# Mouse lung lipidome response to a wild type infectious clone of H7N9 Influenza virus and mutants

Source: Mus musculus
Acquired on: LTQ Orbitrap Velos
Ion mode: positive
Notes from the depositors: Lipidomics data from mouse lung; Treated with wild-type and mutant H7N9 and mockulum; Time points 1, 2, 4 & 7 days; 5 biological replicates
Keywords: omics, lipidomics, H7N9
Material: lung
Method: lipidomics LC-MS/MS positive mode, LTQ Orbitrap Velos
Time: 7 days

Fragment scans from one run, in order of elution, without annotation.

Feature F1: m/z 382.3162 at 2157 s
Mass,Int.
103.0844,100
175.0835,52
296.6768,2
319.0410,4
322.3438,3
324.3431,4
337.2382,25
337.9837,2
346.3222,3
347.3365,3
364.2907,19
365.2684,13

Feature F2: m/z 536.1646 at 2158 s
Mass,Int.
147.0657,6
149.0448,60
167.0553,11
221.0841,14
223.0633,10
225.0423,4
239.0949,6
281.0510,83
299.0616,100
326.9652,7
341.0180,11
344.9761,24
359.0284,16
415.0363,47
503.1078,2

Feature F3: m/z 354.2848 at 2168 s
Mass,Int.
103.0699,100
175.0664,71
266.9886,14
309.2397,6
336.0609,9
337.1721,45

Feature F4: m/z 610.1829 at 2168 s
Mass,Int.
147.0658,5
149.0448,51
167.0553,8
184.0725,3
221.0841,62
225.0423,7
239.0946,29
266.9990,19
268.9778,5
274.3293,2
281.0510,32
283.2608,3
285.0096,100
299.0616,42
326.9669,4
339.0393,2
341.0177,2
344.9761,14
355.0697,97
400.9846,27
415.0382,9
418.9948,15

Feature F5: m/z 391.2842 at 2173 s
Mass,Int.
71.0764,11
113.0698,36
148.9862,93
166.9389,19
260.9802,24
278.2943,3
279.1255,100
280.0610,2
373.3634,7

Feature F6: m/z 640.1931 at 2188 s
Mass,Int.
281.0799,100
297.0378,74
298.9489,43
355.0513,48
371.1053,77
373.1169,15
455.3366,26
503.2198,11
535.1809,20
555.3245,16
559.5696,14
576.7574,16
577.5574,27
580.6950,12
582.4364,15
583.3410,53
584.3245,19
594.5706,35
595.3454,74
621.5010,23
622.3938,54
623.3387,26

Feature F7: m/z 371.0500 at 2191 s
Mass,Int.
128.9713,11
146.9376,10
161.0769,2
194.9899,23
203.0636,3
237.1529,2
241.1987,11
252.9734,3
259.1435,40
268.7437,5
295.0402,9
311.0004,11
313.0966,3
325.2400,3
326.2991,4
328.9900,100
353.2127,23
355.0285,69
356.0060,2

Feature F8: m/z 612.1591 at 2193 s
Mass,Int.
149.0448,67
151.0414,15
221.0838,69
222.0838,21
223.0804,27
239.0944,26
241.0901,14
266.9990,24
281.0510,37
282.0522,15
283.0478,35
285.0099,100
286.0098,44
287.0069,62
299.0616,50
300.0645,15
301.0587,30
355.0703,64
356.0710,37
357.0673,98
402.9820,35
420.9938,20

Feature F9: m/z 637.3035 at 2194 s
Mass,Int.
337.0237,7
393.0863,18
469.1174,5
525.1794,45
581.2421,100
637.3044,15

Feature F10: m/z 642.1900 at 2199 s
Mass,Int.
281.0062,52
282.1294,35
282.9922,57
297.0872,53
298.2129,15
299.0277,63
301.0485,22
355.0825,31
357.1042,35
371.0368,32
372.1040,18
373.0666,64
537.2034,22
579.1756,39
583.6786,21
596.2817,34
597.2606,100
598.6622,14
607.4308,23
623.4424,24
624.4523,45
625.5492,35

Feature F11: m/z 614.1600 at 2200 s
Mass,Int.
280.9928,21
282.0410,10
283.0428,21
297.0658,24
298.0459,8
299.0705,28
301.0828,7
355.1418,7
356.1280,6
357.1280,27
358.1343,8
359.0254,15
371.1455,10
372.0666,6
373.0867,25
375.0953,8
550.7686,5
551.4302,10
569.3597,11
595.4515,6
596.5818,43
597.2380,100

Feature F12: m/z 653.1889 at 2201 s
Mass,Int.
195.0594,25
341.3895,42
369.3678,27
391.2495,30
447.2121,38
468.4893,33
510.4564,15
537.4865,15
548.2025,15
571.5844,15
577.1477,25
589.7156,20
590.6475,18
593.2022,43
595.5079,27
597.1984,50
607.4988,25
608.4760,27
634.5724,31
635.3702,100
636.4429,37
637.5378,25

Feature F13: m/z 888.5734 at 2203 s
Mass,Int.
485.2052,28
487.2278,16
509.2884,27
511.2829,43
584.3843,9
624.4290,10
628.5774,9
671.6271,13
703.7084,100
704.6483,12
743.4479,12
801.6096,31
802.4523,10
803.5049,8
814.5988,26
825.6947,8
828.7657,12
829.6433,9
830.5880,16
840.7822,11
870.6802,46
871.5914,20

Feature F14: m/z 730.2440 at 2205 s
Mass,Int.
184.0170,8
207.0066,10
222.9857,18
281.0242,19
297.0392,14
314.9321,3
341.0194,4
354.9880,41
371.0562,57
429.0238,65
429.6862,5
445.1073,100
503.1331,3
505.0799,2
519.1963,15
589.5558,14
632.5228,2
651.2081,5
667.2006,37
670.4988,5
685.4325,3
712.6510,6

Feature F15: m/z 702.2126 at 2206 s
Mass,Int.
223.0288,16
339.2919,9
355.1243,25
364.3884,9
371.0786,18
415.0734,10
429.1206,17
445.1328,66
517.4705,16
519.1592,12
605.0351,10
615.5505,9
621.3688,11
626.5682,39
628.0742,8
639.5211,13
642.0163,12
644.4781,53
657.5463,18
667.2556,74
684.4529,100
685.6076,61

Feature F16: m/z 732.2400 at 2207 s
Mass,Int.
184.0149,100
223.1167,6
281.1575,6
297.0106,4
299.0632,5
355.1162,6
356.1443,6
357.0981,9
371.1786,10
372.1500,6
373.1103,10
429.1464,6
430.1069,8
431.0875,16
445.1859,11
446.1143,10
447.1266,27
521.2314,5
669.1730,19
713.6516,4
714.5677,8
715.6117,4

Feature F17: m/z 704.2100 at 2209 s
Mass,Int.
184.0818,100
185.0231,12
280.9932,11
366.4482,10
371.1927,25
373.0739,10
430.1152,13
447.1335,44
521.0952,11
530.3897,12
547.1380,9
574.4574,10
588.5667,15
623.5114,12
628.4987,15
653.3528,11
658.8445,10
659.5056,21
669.0023,28
685.6719,33
686.5084,68
687.4822,22

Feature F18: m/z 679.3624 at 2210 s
Mass,Int.
184.1693,18
197.2228,14
341.4086,11
432.2176,11
493.9150,13
548.6825,12
551.4517,17
575.1667,50
581.6067,11
593.3373,11
602.6509,11
603.3461,19
616.7662,37
621.0809,23
621.8089,21
623.4976,10
633.5939,19
634.5916,28
643.5234,27
644.3933,11
661.4526,100
662.5507,67

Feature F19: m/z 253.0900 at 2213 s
Mass,Int.
100.0944,2
121.0610,6
123.1496,5
125.0789,3
137.0982,4
151.1549,5
153.1075,4
168.9723,9
175.1311,3
177.0622,7
179.1565,7
181.0276,2
183.1487,3
189.2256,3
193.0996,20
194.9888,95
197.1438,9
207.2196,14
210.9479,94
217.1747,23
225.2273,12
235.1395,100

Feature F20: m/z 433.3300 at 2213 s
Mass,Int.
98.9842,100
149.0231,21
186.9946,3
208.9527,19
210.9498,27
239.0000,4
244.9968,4
313.2726,5
320.9198,4
322.9163,3
377.0882,4

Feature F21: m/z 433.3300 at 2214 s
Mass,Int.
99.1023,8
127.0919,71
141.0230,59
149.0036,8
166.9855,11
208.8954,11
210.8716,11
239.0054,7
275.0443,68
279.1754,8
289.0413,56
293.1332,87
307.2227,56
318.8682,11
320.8849,100
322.8595,76
323.7600,6
345.0262,5
377.1328,23
388.3158,16
415.3214,35
416.2906,10

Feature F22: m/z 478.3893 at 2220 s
Mass,Int.
97.0649,64
100.1118,100
105.0242,30
111.8798,32
115.0758,41
128.1300,31
147.9451,33
149.0230,48
216.0455,33
222.7996,38
284.2730,35
315.9069,37
365.2668,35
370.6561,36
388.9861,35

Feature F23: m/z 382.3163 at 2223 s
Mass,Int.
103.0432,100
175.0220,53
322.1852,4
337.2118,31
346.2686,4
347.3424,3
364.1970,25
365.1575,4

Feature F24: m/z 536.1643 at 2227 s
Mass,Int.
147.0657,5
149.0448,58
167.0553,11
221.0841,12
223.0632,12
225.0428,4
239.0946,5
281.0511,82
299.0617,100
326.9655,7
341.0179,12
344.9761,23
355.0692,3
359.0284,14
415.0366,44
424.2101,3

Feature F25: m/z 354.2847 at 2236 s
Mass,Int.
103.0378,100
175.0165,75
266.9029,23
285.0134,2
309.1810,4
336.1926,10
337.1989,34

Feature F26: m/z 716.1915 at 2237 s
Mass,Int.
355.0646,4
357.1014,2
371.1076,7
415.1720,2
431.1663,4
489.0295,4
505.0799,16
579.1232,3
637.2157,14
652.2782,5
653.1072,100
671.2809,3
698.0093,3
698.6652,3
699.5350,3

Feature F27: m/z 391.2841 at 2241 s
Mass,Int.
71.0783,15
113.0358,36
148.9629,95
166.9501,19
260.3228,3
261.1507,17
279.0845,100
373.2808,4

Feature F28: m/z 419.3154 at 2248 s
Mass,Int.
85.0902,13
113.0739,3
127.0327,52
141.0485,7
148.9608,20
261.0547,17
274.0032,5
275.0753,100
289.0329,14
293.1903,19
374.3058,3
401.3450,6

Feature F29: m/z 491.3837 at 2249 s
Mass,Int.
195.1027,8
253.2494,7
329.1871,6
337.2259,9
345.2640,8
391.3268,6
392.3645,8
399.4428,6
400.7793,7
401.7840,12
403.0802,30
418.0462,9
428.2877,16
431.2570,24
432.3784,7
433.3011,22
445.5280,11
446.4828,26
455.4586,11
473.3539,100
474.3354,32
475.4688,6

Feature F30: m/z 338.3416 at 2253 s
Mass,Int.
125.1376,3
134.8864,7
149.1393,6
165.0725,6
195.1693,3
212.2187,5
223.2811,4
226.1789,6
237.1421,5
247.3134,14
263.2118,4
265.2205,15
266.2759,4
267.3264,4
278.1360,6
279.2080,3
280.1666,5
293.1874,25
302.2547,5
320.1956,25
321.2529,100
338.3379,91

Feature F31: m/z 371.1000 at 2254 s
Mass,Int.
116.9681,15
159.0150,3
192.8975,2
195.0359,100
266.9986,4
268.9500,8
285.0097,23
310.9970,10
329.0075,10
353.0439,4
355.0699,26

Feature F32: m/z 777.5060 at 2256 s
Mass,Int.
95.0852,3
109.1011,3
117.0698,2
123.1165,3
129.0546,5
131.0850,3
155.0104,8
184.0730,41
185.0769,5
211.1477,2
213.1645,3
227.1772,3
257.2449,2
269.2260,10
283.2410,3
293.2264,17
311.2368,33
313.2736,100
367.2616,4
385.2734,29
465.2395,2
777.5036,10

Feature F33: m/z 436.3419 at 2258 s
Mass,Int.
97.0644,6
98.9841,47
100.1121,100
112.9076,6
125.0943,4
149.0229,39
164.1074,5
210.9490,6
260.2273,4
268.1019,5
324.2340,11
334.9438,5

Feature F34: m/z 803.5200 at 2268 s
Mass,Int.
184.0155,3
223.0241,2
293.2904,7
311.2398,10
339.2650,100
367.3051,3
385.2274,33
465.2587,15
475.3425,5
539.4197,2
618.5400,9
631.4840,3
649.5527,6
662.5211,4
711.5983,3
715.5519,3
729.6165,6
744.7130,3
785.5428,47
786.2875,2

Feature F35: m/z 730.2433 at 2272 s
Mass,Int.
184.0358,20
207.0491,13
223.0011,17
281.0249,9
297.0301,17
299.2328,5
354.9524,36
371.1206,72
429.0859,100
445.1133,91
519.1490,13
589.5773,10
649.2844,6
651.0875,9
653.3269,10
666.0652,5
667.1515,79
670.4659,8
672.5177,9
711.5835,10
712.5906,15
713.5502,8

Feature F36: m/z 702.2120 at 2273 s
Mass,Int.
184.1304,11
281.0714,12
316.1761,10
339.2033,11
364.3335,17
371.1352,20
445.2038,24
481.4843,11
517.3638,16
581.3412,20
639.4523,20
640.5192,16
642.2050,26
644.2527,13
649.6303,12
657.6962,17
658.9658,13
666.5529,14
667.2776,29
683.7288,13
684.5575,100
685.6040,52

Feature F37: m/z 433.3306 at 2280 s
Mass,Int.
83.1155,3
85.0619,40
99.0879,17
127.0263,73
141.0260,82
148.9381,8
167.0098,3
275.0588,100
275.9041,2
289.0802,70
293.1256,48
307.1396,37
320.8756,8
322.9173,6
415.3549,2

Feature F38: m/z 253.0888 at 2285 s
Mass,Int.
95.0957,2
137.0465,4
147.0603,5
151.0308,4
169.1047,5
175.0006,3
177.1482,4
183.1293,4
193.0161,15
194.9948,78
197.1920,7
207.1326,9
210.9230,100
217.1455,18
235.1199,93
235.7361,3

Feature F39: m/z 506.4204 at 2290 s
Mass,Int.
123.0497,4
154.9634,18
215.1146,5
283.1450,4
385.2959,3
386.3207,5
407.2309,5
408.3330,16
409.3592,9
418.0085,4
425.3015,8
431.9334,3
443.2975,9
447.2402,6
448.4585,10
461.2601,100
462.2135,5
464.3159,4
470.4905,5
488.3783,38
489.3892,13
490.1699,5

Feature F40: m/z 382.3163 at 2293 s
Mass,Int.
103.0164,100
175.0636,48
223.0897,3
319.2578,4
322.3087,2
323.2964,4
324.9988,2
337.2078,19
364.3129,23
365.4377,6

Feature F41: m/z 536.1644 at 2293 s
Mass,Int.
147.0657,5
149.0447,57
167.0552,12
221.0839,14
223.0631,10
225.0431,4
239.0949,6
281.0509,82
299.0616,100
326.9654,7
341.0175,12
344.9759,23
355.0707,2
359.0280,15
415.0363,46
503.1068,2

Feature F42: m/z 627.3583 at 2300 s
Mass,Int.
194.9622,23
203.2010,3
269.2671,6
339.2956,3
341.3342,100
342.3678,2
343.2751,4
353.1974,2
436.4715,2
437.2817,3
442.4462,4
484.7690,2
507.2935,2
522.5432,2
533.3615,3
564.5100,5
567.5189,3
569.5632,7
572.1896,2
582.5278,3
608.4199,2
609.6140,9

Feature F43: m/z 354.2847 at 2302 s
Mass,Int.
103.0372,100
175.0388,70
266.9594,5
309.2187,4
336.1225,9
337.1898,38

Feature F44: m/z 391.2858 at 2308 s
Mass,Int.
113.1227,34
148.9700,92
167.0023,22
260.2721,3
261.1117,23
279.1310,100
373.3000,5

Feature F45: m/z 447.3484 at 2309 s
Mass,Int.
99.0767,18
141.0625,75
148.9700,6
167.0515,2
287.8995,4
289.0685,100
307.1682,44
308.2439,3
309.2042,2
341.0214,2
343.0245,2
384.2740,5
387.2247,4
389.1826,3
402.2855,2
429.3065,25
430.2724,5
431.0632,49

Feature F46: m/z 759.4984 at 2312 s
Mass,Int.
183.0735,8
184.0616,44
185.1100,16
194.9777,8
211.0641,9
281.0510,34
282.0092,18
293.1763,22
311.3008,11
313.2413,21
331.2785,9
367.2607,15
375.2282,11
393.3232,10
429.1347,10
430.1435,12
449.2665,100
491.3724,9
503.2123,47
504.1433,30
623.6200,22
741.6064,12

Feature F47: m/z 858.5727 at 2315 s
Mass,Int.
101.0729,4
119.0851,4
120.9663,18
184.0731,27
207.9978,100
280.7120,4
283.2806,3
298.0811,4
307.9804,3
404.9394,3
476.4563,4
487.2180,8
537.6530,6
552.3058,5
563.9709,4
651.5344,19
653.3283,4
673.5178,40
765.9369,4
771.4880,65
811.7499,5
840.5215,4

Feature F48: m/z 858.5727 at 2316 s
Mass,Int.
208.0163,4
651.7054,7
671.4723,4
672.7124,9
673.5831,100
674.4462,2
760.5944,5
771.5862,50
784.6422,4
840.6021,11
847.0916,2

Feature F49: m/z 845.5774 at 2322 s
Mass,Int.
120.9661,22
184.0731,52
217.1593,16
219.1741,100
222.0133,8
260.1642,8
337.2741,16
339.2898,16
340.2930,9
346.1781,13
389.3044,12
457.2284,6
459.2453,11
460.2516,14
461.2541,10
487.2221,6
488.2281,7
505.2313,17
506.2356,42
507.2384,41
509.2601,6
662.4847,11

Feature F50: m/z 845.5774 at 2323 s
Mass,Int.
217.0717,10
219.1183,30
346.1312,18
457.2516,7
459.2756,5
460.2893,10
461.3622,4
505.2749,13
506.1979,22
507.2419,24
508.3076,3
509.2577,13
564.3060,100
576.3090,9
632.2933,60
659.8031,3
660.7185,20
688.4119,6
744.5699,3
782.3582,6
786.4465,7
827.5347,22

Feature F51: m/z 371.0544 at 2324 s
Mass,Int.
129.0510,9
147.0447,8
161.0540,2
194.9572,23
203.0663,2
241.0127,8
259.1254,27
268.8079,7
294.9326,11
310.9600,8
313.1298,2
325.2569,3
326.2038,2
328.9741,100
329.9435,3
352.2402,3
353.1314,17
354.2252,2
355.0410,40

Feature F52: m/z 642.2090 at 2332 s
Mass,Int.
149.0448,8
221.0841,5
223.0627,17
225.0430,5
237.0789,47
239.0944,3
266.9989,4
281.0506,23
285.0095,36
297.0814,3
299.0615,29
330.9272,3
341.0186,15
347.8350,2
351.3129,3
355.0695,100
359.0289,20
371.0986,5
400.9911,2
429.0899,4
487.4444,2
626.2188,2

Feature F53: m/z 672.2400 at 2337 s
Mass,Int.
207.0978,3
208.9988,2
223.0588,8
224.0339,3
225.0320,7
355.0490,28
355.9858,19
357.0538,60
371.0922,26
372.0669,25
373.0359,40
431.0936,4
445.1437,10
446.0939,11
447.1151,34
521.0944,2
578.1380,3
579.1082,6
593.0313,2
594.1869,11
595.1607,100
609.2377,23

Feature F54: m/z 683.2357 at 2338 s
Mass,Int.
384.3810,9
404.4311,10
455.3341,9
462.5063,12
498.3999,11
534.3000,11
553.2755,11
559.5098,11
585.6469,16
596.0072,12
607.4449,24
619.7243,12
622.6274,11
623.5775,13
624.6202,14
625.4270,14
629.1566,15
637.5153,18
638.4403,100
639.6061,9
647.1303,10
665.6863,42

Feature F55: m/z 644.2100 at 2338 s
Mass,Int.
149.0443,11
163.0607,8
223.0647,19
237.0785,43
238.0799,16
239.0759,27
281.0524,12
282.0510,8
283.0500,9
285.0092,23
286.0087,11
287.0070,18
299.0620,15
300.0610,8
301.0585,20
343.0157,12
355.0691,59
356.0705,34
357.0672,100
359.0268,11
361.0260,19
431.0898,8

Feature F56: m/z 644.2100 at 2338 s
Mass,Int.
223.0271,9
223.9868,3
225.0412,5
355.1265,13
356.0250,8
357.0187,21
371.0544,17
372.0790,13
373.0797,30
445.1995,5
446.2045,6
447.1179,20
579.1654,6
593.2997,2
595.0380,100
609.1614,20

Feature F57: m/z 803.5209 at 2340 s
Mass,Int.
184.1263,3
211.0193,3
269.2203,4
293.1830,13
311.2544,15
339.2368,65
367.2275,3
385.2609,87
386.2780,4
465.1783,4
475.2869,11
503.2994,3
529.3273,3
618.5951,11
649.5726,12
705.4912,3
711.6207,3
729.4993,6
743.5343,3
744.7101,3
785.5620,100
786.5006,5

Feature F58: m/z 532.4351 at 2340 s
Mass,Int.
98.8748,5
100.1121,100
118.1546,4
165.0919,5
210.1895,4
263.0413,5
279.9521,4
361.9014,5
375.1725,43
431.2361,21

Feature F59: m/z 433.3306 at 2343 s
Mass,Int.
85.1176,32
99.1111,14
127.0720,59
141.0535,64
148.9429,8
275.0603,97
289.0733,100
293.1497,23
307.1667,23
320.8830,3
322.9235,4

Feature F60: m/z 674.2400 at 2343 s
Mass,Int.
223.0816,6
224.9624,8
355.0761,10
356.1418,16
357.0953,38
358.0501,20
359.0502,33
371.1732,5
372.1927,12
373.1596,35
374.0971,17
375.1962,22
433.1995,4
447.1090,18
448.0851,12
449.1069,28
581.1158,8
595.8770,16
597.0691,100
611.2731,23
656.5428,8
657.5226,6

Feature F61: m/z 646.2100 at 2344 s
Mass,Int.
223.0080,6
224.1044,3
225.0555,6
355.0627,4
356.1495,3
357.0175,17
358.0944,9
359.0850,14
371.0446,6
372.0927,8
373.0761,22
374.0294,11
375.0475,14
447.1913,11
448.1259,7
449.0952,13
581.1860,6
595.5302,4
596.4595,14
597.1069,100
611.1748,19
628.6412,4

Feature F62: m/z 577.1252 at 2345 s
Mass,Int.
183.1024,9
221.0684,68
237.2017,10
281.0315,23
313.2272,10
341.1254,9
355.0695,68
415.1070,55
447.2768,10
465.4636,7
489.1517,38
501.4960,12
503.3558,15
515.5328,8
517.5237,16
518.5320,12
519.5223,14
531.3889,15
533.3109,14
558.5401,31
559.5068,100
560.5104,34

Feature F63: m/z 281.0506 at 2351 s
Mass,Int.
105.0404,5
123.0819,8
151.1855,6
165.0818,6
169.1476,4
177.0793,4
183.0557,7
185.1239,4
192.1427,4
207.1256,7
211.2132,6
221.1198,11
223.1447,5
225.1147,5
235.1714,7
237.1507,5
238.2242,5
245.2319,25
262.1524,4
263.1729,100
264.1696,10
281.0520,8
